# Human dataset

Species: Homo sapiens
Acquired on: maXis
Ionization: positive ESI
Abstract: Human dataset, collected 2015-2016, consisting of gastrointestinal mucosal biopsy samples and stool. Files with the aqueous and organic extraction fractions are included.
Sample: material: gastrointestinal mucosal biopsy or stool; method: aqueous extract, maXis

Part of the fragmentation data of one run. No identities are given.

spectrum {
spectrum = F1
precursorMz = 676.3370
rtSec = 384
peak_mz	Height
245.097	1.00
104.052	0.86
129.100	0.72
188.070	0.72
205.098	0.52
120.079	0.49
217.079	0.48
364.148	0.44
344.161	0.44
146.058	0.32
}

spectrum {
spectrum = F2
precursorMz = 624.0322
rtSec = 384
peak_mz	Height
622.029	1.00
540.005	0.11
558.015	0.05
477.988	0.04
393.969	0.03
475.993	0.03
455.987	0.02
331.954	0.02
413.976	0.02
624.032	0.02
}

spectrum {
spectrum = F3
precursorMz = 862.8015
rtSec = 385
peak_mz	Height
129.101	1.00
120.080	0.95
136.076	0.59
104.051	0.40
110.070	0.28
167.080	0.23
102.055	0.22
216.099	0.20
258.142	0.19
187.143	0.19
}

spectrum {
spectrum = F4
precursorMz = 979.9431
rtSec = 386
peak_mz	Height
129.102	1.00
120.080	0.61
136.074	0.51
240.131	0.42
110.070	0.39
159.092	0.39
622.020	0.34
464.208	0.29
237.081	0.25
820.442	0.25
}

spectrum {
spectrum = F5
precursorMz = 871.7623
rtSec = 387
peak_mz	Height
129.101	1.00
120.079	0.56
110.071	0.48
159.090	0.36
136.074	0.26
212.100	0.22
173.128	0.19
216.096	0.19
240.135	0.18
230.115	0.18
}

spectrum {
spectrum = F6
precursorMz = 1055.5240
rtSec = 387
peak_mz	Height
129.100	1.00
120.079	0.45
187.108	0.43
231.170	0.36
233.165	0.33
215.138	0.27
228.172	0.25
244.094	0.21
261.158	0.20
127.087	0.20
}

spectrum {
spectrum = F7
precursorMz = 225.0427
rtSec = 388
peak_mz	Height
225.042	1.00
209.011	0.66
207.031	0.51
191.000	0.45
208.033	0.34
192.001	0.26
210.013	0.22
192.999	0.17
211.006	0.10
198.991	0.10
}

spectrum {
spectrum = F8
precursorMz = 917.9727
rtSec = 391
peak_mz	Height
129.101	1.00
120.079	0.71
187.106	0.50
217.136	0.46
159.090	0.27
136.076	0.26
243.133	0.24
215.137	0.23
201.122	0.22
171.076	0.20
}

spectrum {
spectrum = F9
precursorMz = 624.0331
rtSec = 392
peak_mz	Height
622.030	1.00
540.006	0.11
477.989	0.05
558.016	0.04
393.969	0.03
475.993	0.03
624.034	0.02
455.987	0.02
415.971	0.02
413.976	0.02
}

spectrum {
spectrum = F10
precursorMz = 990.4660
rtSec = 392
peak_mz	Height
129.102	1.00
120.079	0.73
187.108	0.64
136.077	0.54
215.136	0.48
267.150	0.37
235.108	0.36
244.093	0.35
159.090	0.34
215.099	0.33
}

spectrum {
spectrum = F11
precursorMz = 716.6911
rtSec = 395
peak_mz	Height
129.102	1.00
120.080	0.48
136.076	0.45
110.070	0.33
244.127	0.26
240.135	0.22
129.064	0.22
155.079	0.19
173.091	0.19
146.059	0.18
}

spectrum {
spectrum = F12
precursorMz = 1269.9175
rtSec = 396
peak_mz	Height
120.079	1.00
189.122	0.63
129.101	0.51
136.075	0.48
231.130	0.43
185.092	0.39
110.070	0.35
201.122	0.33
649.593	0.32
684.131	0.30
}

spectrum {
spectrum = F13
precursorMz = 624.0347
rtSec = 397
peak_mz	Height
622.030	1.00
540.006	0.12
477.989	0.05
558.014	0.05
393.970	0.04
475.994	0.03
455.987	0.03
624.034	0.02
413.976	0.02
415.973	0.02
}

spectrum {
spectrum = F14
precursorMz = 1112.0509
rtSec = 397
peak_mz	Height
120.080	1.00
129.101	0.73
136.074	0.55
321.120	0.43
226.154	0.41
533.275	0.35
656.598	0.34
143.115	0.31
360.182	0.31
383.210	0.31
}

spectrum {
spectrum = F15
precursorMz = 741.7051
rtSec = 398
peak_mz	Height
120.080	1.00
129.102	0.78
716.445	0.37
187.143	0.31
216.099	0.21
215.138	0.21
716.940	0.21
102.053	0.20
226.121	0.17
243.132	0.16
}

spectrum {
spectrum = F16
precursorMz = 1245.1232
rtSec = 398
peak_mz	Height
197.074	1.00
251.121	0.25
169.079	0.25
120.079	0.20
279.116	0.19
198.077	0.10
392.199	0.10
129.101	0.10
199.069	0.09
136.074	0.08
}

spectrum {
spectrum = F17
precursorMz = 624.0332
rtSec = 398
peak_mz	Height
622.030	1.00
540.005	0.13
477.989	0.06
558.016	0.04
475.993	0.03
393.970	0.03
455.987	0.03
624.033	0.03
413.977	0.03
415.973	0.02
}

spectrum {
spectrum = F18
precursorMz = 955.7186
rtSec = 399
peak_mz	Height
197.074	1.00
120.080	0.74
251.121	0.50
279.113	0.37
159.090	0.33
129.102	0.23
341.145	0.18
198.079	0.17
169.077	0.17
392.201	0.17
}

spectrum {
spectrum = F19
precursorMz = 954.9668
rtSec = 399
peak_mz	Height
197.074	1.00
120.080	0.78
251.121	0.40
129.101	0.38
279.115	0.36
217.083	0.24
169.077	0.23
159.091	0.21
205.097	0.21
230.112	0.20
}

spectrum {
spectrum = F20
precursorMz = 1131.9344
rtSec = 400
peak_mz	Height
197.073	1.00
120.080	0.38
279.115	0.27
251.121	0.25
169.078	0.24
392.198	0.15
198.076	0.14
110.070	0.09
129.101	0.08
199.070	0.08
}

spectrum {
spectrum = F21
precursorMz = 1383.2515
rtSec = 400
peak_mz	Height
197.074	1.00
169.079	0.23
198.076	0.12
279.115	0.09
392.198	0.08
251.123	0.08
199.069	0.07
120.080	0.07
129.101	0.06
284.122	0.05
}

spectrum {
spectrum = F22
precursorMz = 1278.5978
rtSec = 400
peak_mz	Height
120.080	1.00
129.101	0.55
136.075	0.32
1047.603	0.19
1047.099	0.18
242.145	0.15
656.588	0.15
143.115	0.14
656.836	0.14
183.147	0.14
}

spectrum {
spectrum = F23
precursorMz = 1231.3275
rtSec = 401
peak_mz	Height
129.101	1.00
120.080	0.70
136.075	0.55
110.070	0.51
132.101	0.44
189.119	0.42
284.124	0.35
730.896	0.34
141.105	0.34
713.390	0.32
}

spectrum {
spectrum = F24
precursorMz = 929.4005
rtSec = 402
peak_mz	Height
129.103	1.00
159.094	0.57
120.082	0.56
136.078	0.52
110.073	0.50
130.067	0.39
812.778	0.31
183.153	0.26
312.161	0.25
201.091	0.22
}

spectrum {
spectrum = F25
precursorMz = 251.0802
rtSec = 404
peak_mz	Height
149.026	1.00
195.014	0.26
166.985	0.15
121.030	0.15
150.028	0.14
203.003	0.14
166.003	0.14
186.012	0.13
121.006	0.12
225.047	0.12
}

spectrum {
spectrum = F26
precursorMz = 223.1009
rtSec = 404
peak_mz	Height
149.028	1.00
150.030	0.18
121.031	0.18
122.034	0.01
93.035	0.01
151.031	0.01
177.058	0.01
}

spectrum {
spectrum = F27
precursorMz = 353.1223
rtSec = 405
peak_mz	Height
195.017	1.00
186.011	0.46
204.022	0.34
177.005	0.25
168.000	0.18
149.026	0.17
223.048	0.12
130.013	0.11
121.007	0.08
102.996	0.06
}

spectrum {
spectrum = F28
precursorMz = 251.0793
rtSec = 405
peak_mz	Height
149.026	1.00
121.030	0.17
150.031	0.16
196.978	0.15
204.019	0.11
168.981	0.10
166.980	0.10
203.008	0.09
204.001	0.08
130.012	0.08
}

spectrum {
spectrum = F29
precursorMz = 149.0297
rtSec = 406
peak_mz	Height
149.027	1.00
121.032	0.47
93.037	0.16
122.035	0.08
94.041	0.05
78.984	0.03
121.061	0.03
111.048	0.03
126.058	0.03
123.036	0.02
}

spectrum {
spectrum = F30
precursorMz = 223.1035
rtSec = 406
peak_mz	Height
149.030	1.00
121.033	0.19
150.032	0.17
122.035	0.02
177.060	0.01
93.036	0.01
151.033	0.01
}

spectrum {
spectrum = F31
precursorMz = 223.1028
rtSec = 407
peak_mz	Height
149.028	1.00
121.032	0.12
150.031	0.11
122.034	0.01
}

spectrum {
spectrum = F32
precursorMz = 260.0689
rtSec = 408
peak_mz	Height
195.018	1.00
149.027	0.54
139.019	0.39
186.012	0.34
121.007	0.33
204.021	0.32
93.990	0.32
243.057	0.31
177.007	0.27
233.021	0.19
}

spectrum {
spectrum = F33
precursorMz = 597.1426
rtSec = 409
peak_mz	Height
299.069	1.00
281.057	0.79
317.081	0.43
269.042	0.23
300.072	0.22
393.057	0.17
282.061	0.15
251.029	0.14
233.016	0.12
375.047	0.11
}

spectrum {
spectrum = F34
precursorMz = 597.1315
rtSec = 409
peak_mz	Height
299.063	1.00
281.052	0.63
317.072	0.42
269.035	0.22
300.067	0.20
251.026	0.17
393.054	0.15
233.015	0.11
149.025	0.09
282.057	0.08
}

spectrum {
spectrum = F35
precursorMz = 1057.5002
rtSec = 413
peak_mz	Height
244.093	1.00
120.081	0.91
129.102	0.90
258.108	0.73
240.099	0.66
245.094	0.60
110.070	0.56
391.145	0.55
226.081	0.54
116.071	0.52
}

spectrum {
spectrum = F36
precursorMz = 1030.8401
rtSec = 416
peak_mz	Height
159.091	1.00
344.164	0.64
475.289	0.56
245.095	0.55
120.081	0.44
347.229	0.40
574.356	0.33
542.228	0.31
866.459	0.26
104.052	0.25
}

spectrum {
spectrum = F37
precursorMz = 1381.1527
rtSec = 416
peak_mz	Height
246.145	1.00
197.073	0.94
409.209	0.87
147.076	0.82
120.080	0.81
136.075	0.80
258.106	0.78
344.165	0.76
245.093	0.74
759.276	0.52
}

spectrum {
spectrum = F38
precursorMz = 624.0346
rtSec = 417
peak_mz	Height
622.031	1.00
540.006	0.14
477.990	0.05
558.016	0.04
475.994	0.04
393.969	0.03
415.972	0.02
455.987	0.02
624.034	0.02
413.975	0.02
}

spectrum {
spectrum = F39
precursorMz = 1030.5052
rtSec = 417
peak_mz	Height
159.091	1.00
245.094	0.77
475.286	0.57
344.163	0.49
347.228	0.40
120.080	0.40
542.226	0.34
707.305	0.26
737.416	0.25
147.111	0.25
}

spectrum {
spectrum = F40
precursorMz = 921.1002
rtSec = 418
peak_mz	Height
129.103	1.00
120.080	0.77
217.132	0.71
136.077	0.58
159.091	0.51
110.069	0.46
141.099	0.36
200.139	0.32
230.116	0.31
374.170	0.31
}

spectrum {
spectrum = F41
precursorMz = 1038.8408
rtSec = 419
peak_mz	Height
129.101	1.00
197.072	0.74
120.079	0.60
136.072	0.41
245.093	0.32
159.092	0.31
130.063	0.27
251.121	0.25
341.150	0.25
292.097	0.25
}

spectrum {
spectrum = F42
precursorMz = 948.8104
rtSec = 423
peak_mz	Height
129.101	1.00
159.090	0.79
120.080	0.57
110.070	0.31
136.075	0.29
130.064	0.26
102.055	0.22
427.181	0.22
141.101	0.20
186.126	0.20
}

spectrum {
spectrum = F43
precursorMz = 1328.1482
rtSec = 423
peak_mz	Height
129.101	1.00
120.081	0.71
284.123	0.59
514.217	0.56
200.140	0.53
808.917	0.45
171.148	0.44
275.166	0.38
684.849	0.37
780.383	0.35
}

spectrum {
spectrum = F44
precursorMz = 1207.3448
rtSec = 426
peak_mz	Height
129.101	1.00
204.083	0.54
136.074	0.52
120.079	0.51
171.113	0.39
245.076	0.37
656.339	0.33
185.124	0.32
340.162	0.31
219.148	0.30
}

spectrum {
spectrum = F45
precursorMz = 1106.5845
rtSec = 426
peak_mz	Height
129.101	1.00
159.090	0.80
120.079	0.79
213.085	0.51
136.076	0.50
638.336	0.40
185.165	0.40
833.458	0.37
171.115	0.36
312.153	0.35
}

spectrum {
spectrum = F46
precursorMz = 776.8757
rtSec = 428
peak_mz	Height
120.079	1.00
129.101	0.87
159.091	0.59
110.069	0.58
136.075	0.55
130.065	0.26
242.183	0.25
201.123	0.24
258.120	0.23
102.053	0.22
}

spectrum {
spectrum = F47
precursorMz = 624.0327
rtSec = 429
peak_mz	Height
622.029	1.00
540.005	0.13
477.990	0.04
558.015	0.04
393.969	0.03
475.993	0.03
455.985	0.03
624.032	0.02
541.008	0.02
413.977	0.02
}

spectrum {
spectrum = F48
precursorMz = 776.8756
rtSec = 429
peak_mz	Height
129.102	1.00
120.079	0.70
136.075	0.42
110.070	0.35
159.092	0.31
199.104	0.26
187.107	0.24
226.117	0.23
231.116	0.20
132.078	0.18
}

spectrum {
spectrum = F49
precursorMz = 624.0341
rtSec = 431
peak_mz	Height
622.030	1.00
540.006	0.13
477.989	0.05
558.017	0.04
475.993	0.04
455.986	0.04
393.969	0.03
415.971	0.02
541.008	0.02
331.954	0.02
}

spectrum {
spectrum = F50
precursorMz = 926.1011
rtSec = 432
peak_mz	Height
129.102	1.00
120.079	0.92
159.089	0.89
136.075	0.73
147.076	0.64
245.094	0.51
104.051	0.42
110.070	0.40
413.182	0.40
246.142	0.38
}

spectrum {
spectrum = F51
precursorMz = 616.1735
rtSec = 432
peak_mz	Height
616.173	1.00
557.161	0.41
558.166	0.25
614.182	0.09
136.074	0.06
556.170	0.06
454.694	0.05
149.021	0.05
110.071	0.05
129.102	0.05
}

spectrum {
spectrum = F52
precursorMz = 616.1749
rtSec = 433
peak_mz	Height
616.175	1.00
557.162	0.39
558.163	0.24
614.181	0.08
498.149	0.04
555.173	0.04
559.169	0.03
558.248	0.03
539.999	0.02
466.537	0.02
}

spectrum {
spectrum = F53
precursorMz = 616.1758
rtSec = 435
peak_mz	Height
616.176	1.00
557.162	0.53
558.164	0.17
614.177	0.06
559.171	0.06
498.151	0.04
555.171	0.03
499.153	0.02
543.146	0.02
149.024	0.01
}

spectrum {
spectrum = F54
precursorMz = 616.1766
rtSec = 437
peak_mz	Height
616.176	1.00
557.162	0.38
558.164	0.17
614.180	0.07
498.149	0.06
559.167	0.04
555.167	0.03
556.167	0.02
543.148	0.02
499.151	0.01
}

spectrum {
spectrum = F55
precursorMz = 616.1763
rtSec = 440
peak_mz	Height
616.176	1.00
557.163	0.48
558.165	0.16
614.179	0.06
498.148	0.04
559.166	0.04
555.166	0.03
543.145	0.01
556.169	0.01
499.151	0.01
}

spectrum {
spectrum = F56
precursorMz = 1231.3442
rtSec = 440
peak_mz	Height
615.168	1.00
616.173	0.68
1231.350	0.49
571.174	0.26
617.174	0.15
1229.346	0.13
613.169	0.13
185.161	0.12
556.157	0.11
572.177	0.09
}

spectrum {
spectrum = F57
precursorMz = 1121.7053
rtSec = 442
peak_mz	Height
326.171	1.00
315.127	0.90
794.404	0.84
120.080	0.80
183.148	0.76
136.075	0.75
314.116	0.72
129.101	0.69
1091.606	0.67
204.133	0.66
}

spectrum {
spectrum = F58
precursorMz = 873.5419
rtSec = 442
peak_mz	Height
136.075	1.00
129.101	0.82
159.091	0.80
616.177	0.55
120.079	0.37
110.071	0.37
244.093	0.33
216.101	0.30
215.138	0.29
171.111	0.29
}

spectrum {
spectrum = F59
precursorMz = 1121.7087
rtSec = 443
peak_mz	Height
120.080	1.00
326.171	0.95
136.075	0.81
794.404	0.71
314.115	0.60
315.128	0.55
183.148	0.54
454.230	0.50
907.485	0.49
244.093	0.45
}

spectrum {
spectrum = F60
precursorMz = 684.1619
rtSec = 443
peak_mz	Height
594.160	1.00
656.170	0.92
521.139	0.68
120.077	0.55
159.094	0.54
129.102	0.53
226.121	0.45
638.162	0.39
612.177	0.32
657.170	0.31
}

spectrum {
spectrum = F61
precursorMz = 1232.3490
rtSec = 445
peak_mz	Height
615.166	1.00
616.170	0.70
571.178	0.39
1232.342	0.32
120.080	0.21
617.188	0.18
204.084	0.17
484.254	0.17
129.102	0.16
613.171	0.13
}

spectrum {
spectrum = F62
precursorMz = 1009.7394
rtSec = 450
peak_mz	Height
120.080	1.00
326.171	0.63
129.101	0.58
794.403	0.49
315.126	0.47
183.147	0.42
284.198	0.41
136.075	0.41
185.128	0.36
314.117	0.35
}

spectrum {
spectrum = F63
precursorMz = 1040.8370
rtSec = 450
peak_mz	Height
129.100	1.00
136.075	0.79
159.090	0.77
245.093	0.72
120.080	0.64
173.129	0.38
316.162	0.38
183.149	0.34
490.284	0.34
242.151	0.33
}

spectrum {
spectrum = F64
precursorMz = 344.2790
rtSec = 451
peak_mz	Height
344.275	1.00
144.100	0.45
285.203	0.31
183.174	0.27
109.100	0.18
286.208	0.16
285.070	0.14
312.825	0.14
250.847	0.12
144.138	0.12
}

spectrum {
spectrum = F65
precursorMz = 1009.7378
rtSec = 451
peak_mz	Height
120.080	1.00
136.075	0.93
129.101	0.56
326.172	0.47
244.092	0.36
794.401	0.34
315.129	0.34
183.148	0.32
525.258	0.27
907.483	0.25
}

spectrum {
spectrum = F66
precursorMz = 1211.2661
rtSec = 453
peak_mz	Height
302.079	1.00
484.249	0.85
415.163	0.64
644.280	0.60
320.090	0.52
433.173	0.49
120.080	0.40
284.069	0.36
562.216	0.34
761.311	0.28
}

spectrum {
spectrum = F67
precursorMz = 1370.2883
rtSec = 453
peak_mz	Height
320.090	1.00
415.161	0.99
302.080	0.89
484.251	0.80
272.169	0.80
761.310	0.77
433.173	0.64
120.079	0.48
284.067	0.48
644.281	0.46
}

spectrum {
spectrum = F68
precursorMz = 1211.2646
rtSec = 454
peak_mz	Height
302.079	1.00
484.251	0.96
415.163	0.81
433.174	0.68
644.279	0.66
120.080	0.54
320.090	0.48
284.069	0.43
562.216	0.41
485.252	0.36
}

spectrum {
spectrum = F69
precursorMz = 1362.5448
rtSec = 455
peak_mz	Height
484.250	1.00
302.079	0.71
415.163	0.49
562.216	0.40
433.174	0.39
644.281	0.38
320.089	0.37
761.310	0.30
485.253	0.20
284.069	0.20
}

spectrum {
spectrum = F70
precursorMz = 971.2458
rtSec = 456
peak_mz	Height
129.101	1.00
200.101	0.83
120.079	0.63
244.091	0.38
131.081	0.36
328.162	0.34
912.991	0.34
240.100	0.31
652.345	0.30
136.076	0.28
}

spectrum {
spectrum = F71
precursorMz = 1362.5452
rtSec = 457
peak_mz	Height
484.250	1.00
415.163	0.78
302.079	0.78
320.091	0.55
433.174	0.53
644.280	0.42
761.311	0.40
485.253	0.39
562.216	0.38
272.172	0.28
}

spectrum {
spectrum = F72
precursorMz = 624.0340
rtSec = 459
peak_mz	Height
622.030	1.00
540.005	0.14
477.990	0.06
393.969	0.04
558.017	0.04
475.992	0.03
455.986	0.03
413.975	0.03
624.033	0.03
331.955	0.02
}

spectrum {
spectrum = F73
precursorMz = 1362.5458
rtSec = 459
peak_mz	Height
484.250	1.00
302.081	0.56
415.163	0.45
644.280	0.37
320.089	0.32
272.173	0.32
433.173	0.28
284.071	0.23
772.336	0.23
485.251	0.22
}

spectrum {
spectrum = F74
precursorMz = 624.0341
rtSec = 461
peak_mz	Height
622.029	1.00
540.005	0.13
477.988	0.05
558.016	0.05
475.992	0.04
393.970	0.03
455.986	0.03
413.975	0.03
624.032	0.03
415.972	0.02
}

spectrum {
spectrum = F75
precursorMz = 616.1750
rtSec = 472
peak_mz	Height
616.174	1.00
557.162	0.39
558.165	0.22
498.147	0.06
614.181	0.06
555.161	0.05
559.165	0.05
393.298	0.05
499.153	0.04
468.015	0.03
}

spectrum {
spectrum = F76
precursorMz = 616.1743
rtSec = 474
peak_mz	Height
616.175	1.00
557.160	0.35
558.165	0.17
614.185	0.12
498.148	0.10
559.162	0.09
555.168	0.08
149.025	0.07
240.840	0.05
556.167	0.05
}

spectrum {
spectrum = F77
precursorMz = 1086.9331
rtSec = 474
peak_mz	Height
416.213	1.00
136.075	0.87
129.101	0.80
120.079	0.74
248.124	0.49
270.146	0.48
398.201	0.46
417.214	0.42
147.075	0.41
130.047	0.35
}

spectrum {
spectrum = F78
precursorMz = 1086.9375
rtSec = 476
peak_mz	Height
416.211	1.00
120.080	0.75
129.101	0.56
248.123	0.54
147.075	0.44
216.096	0.43
136.074	0.43
216.134	0.40
398.203	0.35
440.211	0.30
}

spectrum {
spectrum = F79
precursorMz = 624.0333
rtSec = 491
peak_mz	Height
622.029	1.00
540.005	0.13
477.988	0.05
558.015	0.04
475.993	0.04
393.970	0.03
331.953	0.03
455.985	0.03
624.032	0.02
413.976	0.02
}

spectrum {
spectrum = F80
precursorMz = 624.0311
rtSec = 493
peak_mz	Height
622.029	1.00
540.005	0.13
477.988	0.06
558.015	0.04
393.970	0.03
455.985	0.03
475.994	0.03
624.033	0.03
331.952	0.03
413.975	0.02
}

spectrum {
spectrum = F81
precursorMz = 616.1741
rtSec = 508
peak_mz	Height
616.174	1.00
557.162	0.75
283.013	0.24
558.163	0.24
539.999	0.15
152.057	0.15
470.400	0.13
307.061	0.12
614.200	0.12
337.275	0.11
}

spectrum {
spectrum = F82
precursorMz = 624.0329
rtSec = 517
peak_mz	Height
622.029	1.00
540.005	0.14
477.988	0.05
558.014	0.04
393.970	0.04
475.992	0.03
331.953	0.03
624.034	0.02
415.971	0.02
455.985	0.02
}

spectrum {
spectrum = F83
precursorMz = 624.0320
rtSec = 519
peak_mz	Height
622.029	1.00
540.005	0.12
477.988	0.05
558.016	0.03
393.970	0.03
624.032	0.03
475.992	0.03
455.985	0.02
413.976	0.02
541.007	0.02
}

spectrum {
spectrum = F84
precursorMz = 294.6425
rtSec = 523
peak_mz	Height
256.003	1.00
237.992	0.79
117.960	0.51
115.962	0.38
184.073	0.30
254.009	0.30
214.937	0.26
184.930	0.25
199.937	0.21
194.923	0.20
}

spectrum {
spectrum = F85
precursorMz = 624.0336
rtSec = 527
peak_mz	Height
622.029	1.00
540.005	0.13
477.988	0.05
558.016	0.04
393.969	0.04
455.987	0.03
475.992	0.03
624.032	0.02
413.977	0.02
331.954	0.02
}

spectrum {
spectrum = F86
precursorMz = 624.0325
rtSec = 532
peak_mz	Height
622.029	1.00
540.005	0.11
477.988	0.05
558.015	0.04
393.969	0.04
475.990	0.04
455.986	0.03
624.030	0.03
331.952	0.02
413.976	0.02
}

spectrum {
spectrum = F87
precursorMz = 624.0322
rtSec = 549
peak_mz	Height
622.029	1.00
540.004	0.11
477.989	0.04
558.014	0.04
475.992	0.03
393.970	0.03
455.986	0.03
624.031	0.02
331.953	0.02
415.972	0.02
}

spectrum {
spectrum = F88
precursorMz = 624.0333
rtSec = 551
peak_mz	Height
622.029	1.00
540.006	0.13
477.989	0.05
558.016	0.04
393.970	0.03
455.987	0.03
624.031	0.03
415.970	0.03
475.993	0.03
413.976	0.02
}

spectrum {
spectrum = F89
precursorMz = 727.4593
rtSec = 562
peak_mz	Height
727.461	1.00
184.072	0.19
120.081	0.15
337.274	0.14
130.066	0.11
685.910	0.10
159.092	0.10
226.033	0.09
360.131	0.09
412.452	0.09
}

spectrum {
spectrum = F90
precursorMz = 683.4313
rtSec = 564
peak_mz	Height
683.434	1.00
622.018	0.08
605.418	0.07
325.821	0.06
130.104	0.05
130.988	0.05
434.891	0.05
327.024	0.05
239.146	0.05
272.134	0.05
}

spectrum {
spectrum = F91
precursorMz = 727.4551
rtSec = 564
peak_mz	Height
727.459	1.00
120.079	0.13
337.272	0.08
184.068	0.07
605.408	0.07
155.015	0.06
262.112	0.06
178.123	0.06
196.144	0.06
154.049	0.06
}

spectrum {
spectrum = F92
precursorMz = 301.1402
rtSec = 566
peak_mz	Height
121.013	1.00
153.002	0.51
137.008	0.49
221.101	0.27
171.012	0.26
203.090	0.15
118.997	0.15
237.091	0.15
122.991	0.15
172.864	0.15
}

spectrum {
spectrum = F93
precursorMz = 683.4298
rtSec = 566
peak_mz	Height
683.431	1.00
143.078	0.07
623.029	0.07
404.237	0.06
420.504	0.06
378.999	0.06
213.081	0.06
92.878	0.05
561.408	0.05
130.086	0.05
}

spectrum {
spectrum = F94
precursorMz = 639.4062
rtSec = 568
peak_mz	Height
639.407	1.00
184.075	0.11
407.850	0.06
185.091	0.05
281.123	0.05
286.969	0.05
419.441	0.04
214.092	0.04
470.788	0.04
434.291	0.04
}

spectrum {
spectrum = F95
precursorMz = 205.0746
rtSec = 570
peak_mz	Height
149.015	1.00
121.022	0.33
166.967	0.14
70.035	0.11
148.083	0.11
123.012	0.10
116.919	0.09
145.922	0.09
150.020	0.09
165.964	0.09
}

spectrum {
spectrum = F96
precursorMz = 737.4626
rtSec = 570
peak_mz	Height
737.461	1.00
184.063	0.50
185.071	0.07
133.079	0.06
478.295	0.06
212.093	0.05
290.121	0.05
481.018	0.05
245.066	0.05
152.042	0.05
}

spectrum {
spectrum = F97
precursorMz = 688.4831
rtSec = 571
peak_mz	Height
177.103	1.00
133.078	0.82
265.151	0.40
301.254	0.40
221.126	0.35
688.488	0.33
149.015	0.31
257.233	0.29
258.239	0.28
649.950	0.26
}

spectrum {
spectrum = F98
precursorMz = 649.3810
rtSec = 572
peak_mz	Height
649.382	1.00
184.053	0.03
523.640	0.02
258.906	0.01
248.930	0.01
110.057	0.01
374.183	0.01
303.121	0.01
318.762	0.01
339.119	0.01
}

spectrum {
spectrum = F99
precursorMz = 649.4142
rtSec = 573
peak_mz	Height
649.414	1.00
184.062	0.08
339.143	0.05
617.888	0.03
226.126	0.03
620.836	0.03
509.359	0.03
109.988	0.03
580.610	0.03
105.029	0.03
}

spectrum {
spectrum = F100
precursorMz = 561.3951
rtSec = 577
peak_mz	Height
561.395	1.00
184.071	0.03
373.900	0.02
95.084	0.02
310.989	0.02
293.249	0.02
354.057	0.02
127.041	0.02
325.900	0.02
168.977	0.02
}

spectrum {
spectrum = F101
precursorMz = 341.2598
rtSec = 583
peak_mz	Height
341.262	1.00
155.008	0.15
301.147	0.12
174.883	0.11
149.021	0.10
148.972	0.09
170.976	0.09
239.980	0.09
55.977	0.08
326.678	0.08
}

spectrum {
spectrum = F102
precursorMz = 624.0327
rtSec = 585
peak_mz	Height
622.029	1.00
540.005	0.11
477.988	0.06
558.015	0.04
393.970	0.04
475.993	0.03
455.984	0.03
624.030	0.03
415.970	0.02
331.952	0.02
}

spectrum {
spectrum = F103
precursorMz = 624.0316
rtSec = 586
peak_mz	Height
622.029	1.00
540.005	0.12
477.989	0.05
558.015	0.04
393.970	0.03
475.991	0.03
331.952	0.02
455.987	0.02
624.031	0.02
415.972	0.02
}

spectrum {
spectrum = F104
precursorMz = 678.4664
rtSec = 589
peak_mz	Height
184.074	1.00
531.395	0.12
253.144	0.11
342.193	0.10
513.972	0.10
376.044	0.10
678.457	0.10
250.076	0.09
348.190	0.09
473.137	0.09
}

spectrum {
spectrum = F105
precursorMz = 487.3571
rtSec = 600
peak_mz	Height
487.359	1.00
163.120	0.12
222.953	0.12
262.064	0.12
200.100	0.11
96.124	0.11
416.304	0.11
136.059	0.10
273.888	0.10
325.118	0.10
}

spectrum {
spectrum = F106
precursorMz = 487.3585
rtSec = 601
peak_mz	Height
487.360	1.00
230.134	0.12
466.399	0.11
301.141	0.11
180.995	0.10
151.151	0.09
169.008	0.09
243.910	0.09
383.719	0.09
389.013	0.09
}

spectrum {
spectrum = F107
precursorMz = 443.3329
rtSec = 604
peak_mz	Height
443.332	1.00
169.028	0.14
362.189	0.14
159.118	0.12
131.088	0.11
153.948	0.10
148.059	0.10
120.077	0.10
164.993	0.09
181.131	0.09
}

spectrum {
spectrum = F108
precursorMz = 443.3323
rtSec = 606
peak_mz	Height
443.332	1.00
364.687	0.14
142.961	0.14
215.035	0.14
133.967	0.11
286.235	0.11
118.945	0.11
259.851	0.11
184.072	0.11
295.199	0.11
}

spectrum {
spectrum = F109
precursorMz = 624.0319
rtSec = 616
peak_mz	Height
622.029	1.00
540.005	0.14
393.968	0.06
477.988	0.06
558.018	0.05
475.993	0.05
455.987	0.03
624.033	0.03
331.954	0.03
413.974	0.02
}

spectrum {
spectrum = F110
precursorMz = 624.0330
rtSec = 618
peak_mz	Height
622.029	1.00
540.005	0.12
477.988	0.05
558.014	0.04
455.986	0.03
393.970	0.03
475.991	0.03
331.953	0.03
624.033	0.03
413.975	0.02
}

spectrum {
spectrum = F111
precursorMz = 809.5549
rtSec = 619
peak_mz	Height
184.071	1.00
809.555	0.97
185.077	0.15
120.075	0.10
129.104	0.10
226.153	0.07
204.086	0.07
217.083	0.06
625.517	0.06
377.672	0.06
}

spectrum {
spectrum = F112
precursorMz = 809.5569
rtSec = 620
peak_mz	Height
184.073	1.00
809.556	0.66
129.101	0.12
185.076	0.11
221.135	0.07
244.127	0.07
204.082	0.06
173.091	0.06
301.072	0.06
373.005	0.06
}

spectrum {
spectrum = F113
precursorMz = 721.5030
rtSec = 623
peak_mz	Height
721.505	1.00
184.073	0.09
352.794	0.03
411.024	0.03
497.292	0.03
132.077	0.03
346.201	0.03
176.105	0.03
275.179	0.02
209.095	0.02
}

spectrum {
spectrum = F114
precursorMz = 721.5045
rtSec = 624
peak_mz	Height
721.507	1.00
184.072	0.19
190.127	0.04
301.182	0.04
130.093	0.04
529.811	0.04
188.072	0.04
120.084	0.04
418.249	0.03
663.645	0.03
}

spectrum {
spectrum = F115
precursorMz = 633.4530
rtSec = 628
peak_mz	Height
633.454	1.00
562.181	0.02
435.132	0.02
209.024	0.02
615.812	0.02
182.037	0.02
257.055	0.02
359.004	0.02
558.008	0.02
333.149	0.01
}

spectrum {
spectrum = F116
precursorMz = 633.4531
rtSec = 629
peak_mz	Height
633.453	1.00
597.205	0.03
142.031	0.03
240.072	0.02
475.792	0.02
567.046	0.02
456.226	0.02
233.047	0.02
314.882	0.02
434.916	0.02
}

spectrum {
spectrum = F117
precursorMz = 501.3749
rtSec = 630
peak_mz	Height
501.373	1.00
177.056	0.14
111.070	0.12
157.011	0.12
251.963	0.11
358.394	0.11
181.986	0.11
387.114	0.11
171.043	0.11
244.954	0.11
}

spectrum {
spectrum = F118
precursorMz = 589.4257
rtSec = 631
peak_mz	Height
589.427	1.00
213.990	0.02
307.257	0.02
468.290	0.02
180.060	0.02
327.348	0.02
152.055	0.01
390.398	0.01
413.983	0.01
431.755	0.01
}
